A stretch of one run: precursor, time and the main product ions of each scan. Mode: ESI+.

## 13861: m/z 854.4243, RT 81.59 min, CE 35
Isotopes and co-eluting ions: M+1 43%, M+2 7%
```text
308.1216, 1.6
529.3809, 1.1
547.3653, 18.1
548.4932, 8.2
622.2868, 1.1
675.6129, 4.4
693.5402, 38.8
694.6244, 17.8
707.4713, 18.6
708.4877, 10.9
711.5483, 1.5
725.4001, 39.4
726.3749, 10.6
761.3780, 1.3
779.5776, 12.0
780.5692, 6.3
804.4927, 2.3
805.5137, 1.4
822.6504, 1.8
823.5042, 1.1
836.5159, 100.0
837.5025, 32.0
838.4501, 1.4
```

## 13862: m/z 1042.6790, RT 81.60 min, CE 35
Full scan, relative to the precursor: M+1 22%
```text
308.2392, 1.5
309.2318, 1.1
443.3564, 1.5
502.4269, 26.0
503.4747, 40.8
504.5549, 22.3
520.3508, 60.8
521.3574, 100.0
522.4532, 59.6
523.4771, 5.9
534.5171, 4.2
535.4681, 6.0
536.4338, 4.4
645.7233, 1.9
703.5270, 4.9
704.3630, 8.0
705.4272, 10.3
982.3450, 4.8
983.6987, 3.3
```

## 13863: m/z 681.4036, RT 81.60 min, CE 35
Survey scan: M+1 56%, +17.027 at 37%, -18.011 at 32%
```text
219.2201, 26.1
270.0972, 12.1
277.2553, 23.4
301.1594, 54.2
391.4250, 18.9
403.4966, 10.3
425.5135, 12.4
463.0538, 29.5
484.5638, 16.0
485.9267, 11.8
492.4510, 13.5
504.8973, 49.3
511.6922, 15.2
541.0453, 16.0
545.5353, 20.0
549.3560, 18.5
553.6223, 10.9
567.2816, 13.2
569.5806, 12.0
583.4003, 17.8
605.4433, 12.8
618.2220, 14.3
619.5211, 10.6
621.4775, 23.9
623.5551, 11.4
626.2056, 19.5
627.5317, 26.6
629.8239, 11.1
635.6053, 36.1
637.9769, 11.9
644.6337, 10.6
645.3989, 12.5
648.5227, 36.7
653.6968, 19.0
662.3153, 28.5
663.4952, 100.0
```

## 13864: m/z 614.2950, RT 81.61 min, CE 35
```text
264.0710, 11.0
289.0255, 6.1
309.1327, 7.0
315.0980, 15.6
325.6752, 9.1
334.1007, 16.6
345.1418, 6.4
366.3190, 12.4
389.4495, 8.2
401.4138, 8.2
414.9780, 6.9
432.0214, 9.9
439.2944, 8.9
441.1750, 14.5
466.4734, 8.8
467.2549, 10.0
497.5775, 8.9
499.5538, 14.0
502.4820, 12.7
525.2944, 8.1
531.0547, 13.4
550.2689, 9.7
555.3171, 12.1
558.1971, 7.0
567.2953, 13.3
568.3616, 16.3
569.2073, 6.4
573.3888, 9.9
579.7034, 7.3
583.4852, 15.4
586.7203, 8.8
595.4978, 100.0
596.5654, 28.1
597.7853, 12.7
604.7320, 19.8
605.4489, 9.0
```

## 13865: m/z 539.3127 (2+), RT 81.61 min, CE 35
```text
165.1378, 2.3
181.0931, 2.8
227.3787, 2.2
237.1260, 2.7
240.2133, 53.9
241.1701, 2.6
337.4736, 21.0
371.3721, 16.5
395.3290, 2.9
407.3205, 4.7
443.0735, 2.2
455.4785, 11.1
475.0609, 2.3
479.6572, 4.5
483.4509, 5.3
500.8649, 6.8
502.3134, 60.6
503.3312, 18.5
510.0080, 100.0
510.7255, 4.9
518.6118, 5.1
520.5037, 2.3
521.5084, 5.7
558.3082, 20.1
629.2939, 2.5
638.5649, 3.2
642.7043, 2.2
682.3724, 27.6
683.2702, 5.6
838.6942, 35.4
839.7639, 10.7
885.6656, 4.4
915.6597, 5.4
916.7451, 5.4
974.6717, 53.5
975.6408, 40.4
```

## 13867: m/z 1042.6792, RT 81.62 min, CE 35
```text
502.4185, 30.1
503.4591, 42.6
504.5497, 20.6
520.3580, 62.4
521.3481, 100.0
522.3759, 55.7
523.3826, 5.4
534.3042, 2.0
535.4412, 9.0
536.5276, 5.8
656.5841, 1.2
703.2849, 2.1
704.3635, 8.9
705.3903, 10.4
967.5905, 1.0
982.7136, 5.0
1024.2246, 1.4
```

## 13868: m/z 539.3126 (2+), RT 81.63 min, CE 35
```text
240.1512, 26.1
337.4445, 19.7
362.4617, 4.9
371.3239, 7.0
374.3105, 1.9
379.1940, 1.9
393.4506, 2.7
420.1819, 1.9
439.0129, 2.2
455.2903, 4.2
465.3789, 2.7
466.4467, 3.2
467.8688, 2.5
481.4667, 3.3
489.0247, 1.9
499.3133, 8.9
500.6706, 4.0
501.7222, 3.4
502.4399, 35.1
503.5367, 10.3
510.0663, 100.0
516.9434, 3.8
520.5427, 4.8
521.6501, 9.4
522.5816, 3.6
531.1938, 2.9
558.4496, 17.5
559.3687, 4.5
682.4261, 13.8
683.2828, 3.0
838.5208, 24.2
839.5351, 13.5
885.5635, 5.1
915.4199, 2.6
974.6470, 53.3
975.6149, 17.7
```

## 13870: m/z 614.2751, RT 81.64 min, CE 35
```text
305.1879, 21.2
312.3486, 18.1
339.2344, 14.9
341.9817, 13.3
354.9405, 9.2
362.4279, 8.9
366.3331, 11.9
373.2515, 12.2
397.0516, 19.8
460.2682, 16.4
466.9727, 26.1
469.2661, 17.8
483.4980, 14.5
493.0979, 9.0
508.4968, 7.9
511.7480, 10.8
523.5489, 9.2
529.5847, 8.7
542.4324, 11.5
545.5065, 9.2
551.4731, 35.4
553.1995, 14.6
553.8061, 12.6
555.4650, 34.8
559.2549, 8.7
562.1436, 15.1
567.4829, 12.3
569.5511, 30.7
577.5023, 24.0
578.7538, 52.1
579.9446, 19.2
585.6392, 8.6
591.1119, 32.8
595.6109, 100.0
596.4402, 71.6
605.0193, 20.3
```

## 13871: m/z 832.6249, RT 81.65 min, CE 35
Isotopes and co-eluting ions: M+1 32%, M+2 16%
```text
419.3256, 9.9
437.2233, 1.1
478.4564, 1.8
496.4518, 100.0
```

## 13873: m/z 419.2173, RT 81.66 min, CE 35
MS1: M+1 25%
```text
124.0247, 7.0
162.0806, 6.7
180.1050, 6.9
190.1235, 13.1
192.1759, 6.8
193.1465, 10.0
203.0662, 9.5
208.1432, 8.2
209.0905, 5.6
210.0990, 5.5
218.1884, 5.2
225.1043, 6.6
234.0212, 9.0
245.1631, 11.1
249.1759, 8.0
272.1882, 23.3
273.1760, 100.0
274.2304, 9.2
290.0905, 31.6
300.2730, 8.3
308.2531, 13.9
328.3188, 6.3
338.2331, 6.9
340.2064, 7.3
355.3450, 6.5
356.3038, 19.3
357.3853, 5.6
358.3947, 5.5
373.3630, 17.7
374.3082, 31.5
375.3482, 8.1
384.3981, 26.1
390.3157, 12.9
391.4206, 16.5
401.2733, 71.6
402.3785, 30.7
```

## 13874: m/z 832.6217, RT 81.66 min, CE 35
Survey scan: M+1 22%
```text
419.3829, 10.7
437.4096, 1.3
496.5460, 100.0
```

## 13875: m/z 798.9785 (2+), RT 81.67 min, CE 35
```text
337.4301, 4.6
432.4754, 1.2
499.1241, 1.3
502.4906, 8.6
507.6241, 2.2
510.1688, 6.0
520.4601, 1.3
534.5873, 2.4
539.4265, 100.0
540.0698, 3.3
541.3279, 2.1
558.3877, 5.9
579.3984, 1.5
593.9926, 1.5
630.9487, 1.9
651.0753, 7.7
652.5854, 4.1
669.4461, 2.7
682.3962, 3.3
725.0884, 1.8
735.0811, 2.3
755.7411, 3.1
766.6929, 3.3
780.3226, 5.9
781.2312, 17.4
838.7218, 2.2
974.1277, 1.9
974.7898, 16.3
992.9954, 1.5
1018.6893, 3.9
1063.2252, 2.4
1098.1987, 2.9
1157.4167, 3.8
1493.8566, 56.1
1494.9041, 12.1
1512.0892, 1.4
```

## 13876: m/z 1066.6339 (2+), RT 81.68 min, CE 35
```text
471.5046, 6.0
502.4775, 11.8
520.3019, 27.1
573.2832, 7.1
574.3600, 34.7
675.4539, 5.2
676.5489, 10.0
677.2551, 49.9
756.0058, 3.5
771.3600, 3.3
806.3344, 3.5
807.3112, 3.3
898.8982, 3.9
953.8002, 4.0
1004.8002, 8.7
1039.4749, 29.6
1040.9258, 4.2
1090.8616, 4.0
1092.5287, 23.4
1093.4778, 23.9
1107.7985, 13.8
1172.0470, 4.2
1182.2302, 5.8
1197.4852, 3.9
1276.7704, 3.3
1320.5172, 4.5
1355.5334, 3.8
1399.7830, 4.1
1507.8043, 4.7
1508.7350, 9.6
1509.9237, 19.4
1553.3840, 15.2
1597.1558, 5.8
1598.8724, 12.4
1612.7117, 100.0
1692.7853, 3.8
```

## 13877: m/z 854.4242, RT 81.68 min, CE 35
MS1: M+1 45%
```text
309.3276, 1.0
547.3725, 6.4
548.4407, 14.0
549.4236, 3.7
623.3596, 2.2
676.4603, 3.0
689.7451, 1.3
693.5694, 4.0
694.5400, 29.4
695.5002, 8.7
707.4301, 1.3
708.4882, 15.2
709.5080, 6.5
710.4586, 1.4
712.6832, 1.9
725.7099, 8.0
726.4464, 28.3
727.4070, 10.2
762.0869, 1.3
780.5138, 10.2
781.4901, 4.8
805.4988, 1.5
823.7014, 1.4
824.6328, 1.5
837.5372, 100.0
838.5464, 28.4
```

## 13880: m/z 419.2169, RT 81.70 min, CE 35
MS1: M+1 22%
```text
123.8660, 6.1
162.0201, 6.1
190.0992, 13.8
193.1783, 4.7
203.1119, 10.6
207.0746, 5.1
208.0734, 8.6
209.0114, 5.4
210.0771, 3.6
225.0938, 8.2
234.1049, 7.1
235.0842, 5.1
236.0515, 5.8
244.7253, 4.2
249.0894, 8.7
253.0353, 4.2
273.1915, 100.0
274.2086, 11.2
290.1334, 29.4
292.2745, 5.3
300.1988, 6.5
308.3217, 17.3
328.2811, 5.1
338.2939, 4.9
340.2562, 9.3
355.3354, 7.0
356.2765, 12.6
357.2807, 6.5
373.2050, 18.8
374.2596, 29.5
375.3904, 9.8
384.3468, 27.4
390.3354, 12.0
391.2925, 18.2
401.2705, 84.4
402.3613, 27.4
```

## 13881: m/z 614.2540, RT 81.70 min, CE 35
```text
223.0829, 5.7
304.9542, 6.9
351.1448, 12.7
355.2690, 5.8
370.3575, 6.5
371.7919, 9.2
380.1997, 10.0
390.6662, 5.1
417.3016, 6.0
453.5024, 7.8
467.4436, 10.9
496.2554, 9.7
512.1617, 5.4
515.2814, 5.8
517.5135, 6.1
528.5158, 8.2
540.3580, 6.9
548.9810, 6.2
552.2449, 6.2
554.9190, 6.2
566.7888, 8.1
567.6697, 7.6
568.4579, 7.5
571.7726, 7.6
572.7229, 5.8
575.4086, 5.9
578.6299, 10.0
579.4193, 6.5
581.4301, 18.6
584.1953, 6.1
584.8163, 9.3
594.1497, 11.1
595.5051, 100.0
596.6113, 26.9
604.9472, 7.6
605.7090, 6.3
```

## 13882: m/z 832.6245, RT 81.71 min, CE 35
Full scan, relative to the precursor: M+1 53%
```text
419.3446, 10.3
437.4819, 1.1
478.5576, 1.5
496.4558, 100.0
```

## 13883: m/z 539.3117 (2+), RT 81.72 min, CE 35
```text
240.0122, 36.3
240.9017, 5.5
274.0363, 4.0
279.3426, 6.6
287.1593, 3.6
319.2512, 3.7
337.3190, 29.2
341.8380, 7.0
355.6572, 5.6
363.2603, 3.8
364.4312, 5.8
371.1808, 16.3
392.4632, 3.7
417.9141, 5.2
455.3536, 7.5
479.3315, 5.4
481.5110, 7.7
495.0068, 3.7
499.2964, 15.5
501.0532, 8.2
502.5491, 39.0
503.5261, 3.8
510.0364, 84.6
512.6187, 4.9
520.5339, 9.6
521.4659, 25.5
558.3840, 27.0
638.5097, 8.5
682.4228, 16.8
683.7528, 3.6
838.2393, 11.6
838.9371, 8.7
839.5930, 5.5
915.6342, 3.6
974.6868, 100.0
975.6755, 16.2
```

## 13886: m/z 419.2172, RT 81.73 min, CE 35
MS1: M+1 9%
```text
123.9998, 8.6
162.0629, 6.5
180.1217, 5.1
189.0858, 5.2
190.0664, 11.4
192.0122, 4.9
203.1250, 10.9
207.0229, 6.2
208.0840, 12.6
209.0760, 5.3
210.0744, 4.8
225.0778, 8.8
234.1172, 6.9
235.1204, 4.6
245.1856, 8.8
248.9284, 7.1
251.0539, 5.3
273.1750, 100.0
274.2006, 11.5
290.1454, 29.8
291.2936, 5.0
300.1336, 7.2
308.1504, 13.7
328.3354, 5.9
338.3650, 5.0
340.3549, 10.4
356.2949, 13.5
357.2785, 6.8
373.2562, 16.2
374.2168, 35.1
375.3764, 10.1
384.3040, 22.0
390.3355, 9.6
391.3017, 19.6
401.3176, 72.2
402.3289, 30.7
```

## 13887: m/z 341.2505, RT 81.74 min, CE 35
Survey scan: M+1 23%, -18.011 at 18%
```text
106.9367, 1.2
108.9684, 3.0
120.9014, 2.7
132.9650, 1.0
135.1359, 3.5
142.9972, 1.5
147.1117, 1.1
149.0752, 2.4
157.1791, 1.4
159.0396, 1.7
161.1026, 3.9
169.0716, 1.0
172.9567, 1.3
175.1209, 1.6
189.0248, 1.8
203.0651, 1.1
217.0205, 2.3
229.2237, 1.2
231.1762, 3.4
245.3029, 1.8
247.1758, 4.2
256.2062, 2.6
259.0901, 1.6
267.3185, 1.9
295.2302, 1.2
296.8542, 1.1
299.2369, 2.1
305.3071, 4.5
323.2562, 100.0
324.2273, 2.6
```

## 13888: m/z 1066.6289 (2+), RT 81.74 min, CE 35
```text
471.3773, 13.5
502.4677, 33.2
514.2075, 8.3
520.3177, 32.4
521.2084, 6.9
573.6200, 11.9
574.3681, 41.4
675.2405, 10.4
675.9406, 5.1
677.4088, 100.0
756.3306, 5.6
806.4581, 7.6
831.2772, 13.3
898.6254, 13.5
916.8862, 4.9
918.3645, 7.3
1003.9807, 9.9
1004.7151, 7.4
1039.6675, 25.0
1048.9885, 12.6
1092.8142, 41.2
1093.7812, 19.6
1105.9935, 7.3
1107.6819, 28.2
1137.4905, 4.9
1194.6289, 8.4
1196.6453, 13.9
1508.9723, 21.0
1509.8575, 11.6
1542.1089, 4.9
1554.0214, 24.3
1598.7365, 22.8
1610.7673, 10.3
1611.9044, 22.9
1612.8868, 72.9
1692.5377, 19.9
```

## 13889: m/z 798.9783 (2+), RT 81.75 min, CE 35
```text
231.1940, 1.7
275.0505, 2.3
304.1803, 1.5
337.5043, 3.0
439.3954, 2.5
500.7410, 1.7
502.4630, 8.7
509.9539, 10.9
510.6930, 1.5
529.3428, 2.3
532.3942, 2.1
534.7166, 1.8
539.4691, 100.0
598.7370, 2.1
623.1024, 1.9
630.8665, 4.0
637.5655, 1.6
651.4305, 4.6
657.8762, 1.5
663.2282, 1.7
669.3058, 8.1
674.4825, 2.2
723.9532, 1.9
754.4620, 1.4
762.8634, 1.8
764.1093, 1.7
780.4793, 22.4
781.4182, 15.4
915.4780, 2.8
974.6053, 24.1
1063.7004, 2.5
1077.8130, 1.6
1137.3167, 1.5
1493.8798, 60.7
1494.7808, 12.0
1512.1602, 1.8
```

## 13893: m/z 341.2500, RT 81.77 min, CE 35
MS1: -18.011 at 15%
```text
109.0717, 2.4
121.0561, 3.4
123.1224, 2.2
129.9386, 1.1
135.0819, 2.9
143.0642, 3.6
147.0614, 3.4
149.1107, 1.3
159.1502, 1.9
160.9952, 2.6
163.1407, 1.7
169.1227, 1.7
172.9558, 2.1
175.0385, 2.7
186.8429, 1.8
189.1358, 1.1
203.1585, 1.4
205.1138, 1.6
212.8330, 1.4
217.0537, 3.9
229.1367, 1.7
231.1603, 2.9
245.2537, 2.3
247.2867, 6.3
253.1179, 1.2
256.1349, 3.8
281.8805, 1.5
287.3459, 1.2
295.1540, 1.0
299.1543, 1.9
305.3126, 3.9
312.3405, 1.4
313.3510, 1.7
323.2572, 100.0
324.2348, 3.5
```

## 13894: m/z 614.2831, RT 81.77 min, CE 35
```text
305.0871, 17.1
316.2503, 14.1
331.3470, 9.0
356.1902, 14.9
407.6638, 23.6
414.1203, 15.6
432.3375, 15.0
435.4822, 10.4
436.6750, 13.4
464.3456, 9.3
472.3868, 9.5
475.0717, 17.3
494.2113, 10.3
521.5486, 9.3
523.5835, 15.0
525.5467, 11.5
539.3406, 13.9
541.7271, 10.0
548.1409, 10.1
551.3687, 14.7
553.6062, 21.5
554.4650, 10.6
559.4661, 14.7
564.4713, 15.0
567.7099, 25.4
568.6152, 26.0
570.4951, 21.1
578.4910, 8.8
579.3158, 10.0
581.6739, 15.7
582.6404, 13.4
585.0487, 15.5
595.3848, 88.1
596.4194, 100.0
597.3008, 30.6
605.0208, 16.9
```

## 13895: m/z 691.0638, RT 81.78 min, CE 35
```text
223.2178, 3.1
227.0715, 4.8
228.2406, 7.4
235.2175, 6.3
252.9607, 3.8
261.2218, 4.4
382.2944, 4.5
411.0198, 4.6
414.1707, 7.2
422.7224, 3.2
469.2416, 8.3
477.3856, 3.2
503.4692, 15.1
504.6959, 46.3
505.4360, 100.0
506.4493, 12.1
507.3832, 3.8
520.0734, 4.5
535.6752, 4.4
549.3113, 8.4
560.6157, 5.8
590.6099, 4.8
593.9995, 4.7
602.1551, 4.2
603.3884, 15.6
607.8409, 10.1
630.6382, 4.4
631.6471, 4.0
645.1697, 8.6
646.2887, 5.7
655.5609, 4.6
658.7306, 6.3
672.5446, 33.9
673.4140, 23.1
674.4811, 7.6
681.4801, 5.7
```

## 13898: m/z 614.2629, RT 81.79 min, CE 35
```text
253.2201, 10.2
305.0902, 19.9
309.2076, 14.9
327.3116, 10.1
350.9375, 29.1
354.2678, 12.7
371.3035, 10.4
378.3907, 10.5
410.2522, 9.4
413.3443, 14.5
437.0291, 15.4
450.9158, 26.5
454.3976, 16.2
460.3395, 10.5
472.4965, 11.5
485.1827, 13.9
521.3409, 18.9
532.1778, 10.3
539.2911, 13.0
540.3444, 31.1
548.8702, 9.3
551.5270, 24.8
554.8037, 19.8
557.8476, 14.2
558.7606, 19.7
565.5282, 13.0
567.1076, 54.6
569.2374, 15.8
570.3842, 26.4
576.4554, 10.4
577.5541, 25.7
595.4501, 61.2
596.4222, 100.0
597.6929, 19.8
604.9592, 41.7
605.6615, 10.2
```

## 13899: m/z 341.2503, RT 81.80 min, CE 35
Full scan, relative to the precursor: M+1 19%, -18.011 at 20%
```text
107.0387, 1.3
108.9568, 2.6
121.1058, 3.5
135.1469, 5.3
143.1063, 1.7
147.0663, 2.6
149.0985, 2.6
158.8889, 1.5
161.0634, 2.2
163.1862, 1.1
168.9440, 1.9
173.0827, 1.7
175.1035, 1.5
183.0408, 1.4
187.0789, 1.1
189.1550, 2.0
203.0805, 1.5
217.1754, 2.1
231.1232, 2.3
241.2568, 1.4
245.2623, 1.7
247.2778, 5.0
256.1663, 1.9
270.9963, 1.3
281.2867, 1.0
283.2978, 1.3
285.2523, 1.0
287.1891, 1.0
295.3016, 1.4
299.3141, 1.7
305.2407, 3.9
323.2687, 100.0
324.1676, 3.1
```

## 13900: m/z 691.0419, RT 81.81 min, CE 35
```text
227.2755, 6.3
267.0843, 3.9
332.1657, 4.3
362.3586, 3.7
369.6628, 5.7
412.3412, 5.1
414.2569, 3.5
415.1575, 4.8
437.3365, 3.2
487.3653, 5.9
488.4235, 3.3
496.1869, 4.1
503.1021, 4.7
504.5766, 13.7
505.3241, 100.0
506.2307, 10.9
521.0158, 5.4
530.6153, 3.6
536.5142, 4.5
539.5320, 6.4
546.4562, 4.3
558.7214, 3.9
560.5729, 6.6
561.9225, 3.2
603.0587, 11.5
603.9504, 5.4
605.5317, 3.2
607.6199, 5.2
614.6601, 4.2
617.5618, 3.6
623.7704, 4.9
654.3445, 7.2
666.6433, 3.4
672.2861, 28.8
673.3964, 5.4
674.7137, 5.5
```

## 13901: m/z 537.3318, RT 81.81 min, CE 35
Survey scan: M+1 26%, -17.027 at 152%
```text
275.1526, 19.6
293.0655, 28.5
303.2943, 15.6
317.0725, 20.8
330.1652, 16.9
363.7833, 14.8
365.2735, 51.0
375.3666, 14.2
381.1091, 14.8
384.7902, 15.9
395.1652, 23.9
396.3879, 15.4
397.4376, 28.1
403.3297, 70.8
408.2354, 52.3
417.6508, 16.1
436.6658, 29.5
446.3069, 13.7
449.4474, 25.2
450.4861, 14.0
451.3935, 28.1
455.9186, 23.4
463.2856, 21.1
466.8475, 32.7
471.7581, 34.3
474.2897, 15.6
475.6552, 14.1
477.2797, 36.4
491.4793, 21.3
494.3241, 14.5
502.4280, 71.4
513.1699, 21.2
514.8758, 21.4
518.5016, 43.9
519.3621, 100.0
520.4383, 54.5
```

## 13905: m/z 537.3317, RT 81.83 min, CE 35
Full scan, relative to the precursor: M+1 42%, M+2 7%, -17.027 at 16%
```text
208.9137, 12.6
242.1321, 13.8
259.3176, 22.0
262.7460, 14.8
293.1905, 15.2
301.0142, 26.0
315.1608, 22.7
317.2349, 48.6
363.3294, 11.3
369.0563, 44.9
377.3771, 10.9
383.3763, 10.8
392.8114, 18.9
403.2827, 96.6
437.2826, 24.8
453.3157, 11.2
463.9688, 52.0
467.0036, 13.6
476.6641, 36.0
477.6655, 13.5
479.4889, 27.9
481.4376, 40.0
490.5312, 15.3
491.3351, 23.9
493.8401, 66.3
501.3699, 26.4
502.4128, 29.9
503.7545, 15.0
507.2553, 27.6
507.9601, 27.5
516.5039, 21.2
519.5030, 100.0
520.7371, 17.5
522.3308, 16.7
528.0714, 32.7
528.9309, 21.0
```

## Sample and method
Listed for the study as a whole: Petroselinum crispum, blank sample
Instrument: LTQ-FT (Thermo Fisher Scientific)
This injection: tissue: root; organism: Petroselinum crispum; treatment: cultivation shelf grown; cultivar: Paramount
Title: LC-MS analysis of parsley
Repository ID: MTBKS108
